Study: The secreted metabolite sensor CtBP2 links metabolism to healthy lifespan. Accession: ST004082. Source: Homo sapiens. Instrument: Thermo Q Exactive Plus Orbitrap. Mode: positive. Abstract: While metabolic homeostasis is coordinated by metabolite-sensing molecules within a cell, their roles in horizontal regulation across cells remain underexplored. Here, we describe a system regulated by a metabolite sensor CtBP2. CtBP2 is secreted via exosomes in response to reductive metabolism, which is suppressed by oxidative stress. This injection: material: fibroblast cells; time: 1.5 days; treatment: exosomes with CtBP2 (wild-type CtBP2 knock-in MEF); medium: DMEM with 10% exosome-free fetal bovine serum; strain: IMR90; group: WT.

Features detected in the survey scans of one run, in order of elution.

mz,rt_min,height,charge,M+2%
679.209,6.82,3.7e4,1,-
592.808,6.82,3.5e4,2,-
593.184,6.82,3.5e4,1,-
789.907,6.82,3.1e4,1,-
681.496,6.82,2.4e4,-,-
797.410,6.82,1.9e4,-,-
565.924,6.82,1.8e4,-,-
594.684,6.82,1.7e4,-,-
794.076,6.82,1.6e4,-,-
593.435,6.82,1.5e4,-,-
681.638,6.82,1.4e4,-,-
678.066,6.82,1.4e4,-,-
683.209,6.82,1.2e4,-,-
790.241,6.83,9.9e4,-,-
792.075,6.83,6.5e4,2,-
790.074,6.83,6.5e4,3,-
679.066,6.83,4.1e4,1,105
792.410,6.83,4.0e4,3,-
678.922,6.83,3.4e4,1,-
679.352,6.83,3.0e4,1,90
796.910,6.83,2.8e4,3,-
679.637,6.83,2.5e4,-,-
679.494,6.83,2.5e4,-,-
791.741,6.83,2.3e4,-,-
683.352,6.83,2.0e4,-,-
677.207,6.83,1.9e4,1,-
280.175,6.83,1.8e4,-,-
594.434,6.83,1.8e4,2,-
527.052,6.83,1.2e4,3,-
598.186,6.83,1.2e4,-,-
130.159,6.84,4.9e4,-,-
677.780,6.84,3.8e4,1,83
797.077,6.84,2.7e4,-,-
677.923,6.84,2.4e4,-,-
795.077,6.84,2.1e4,-,-
594.560,6.84,1.8e4,2,-
592.682,6.84,1.6e4,-,-
158.117,6.84,4.5e4,1,-
168.979,6.84,3.3e4,-,-
167.013,6.84,3.2e4,-,-
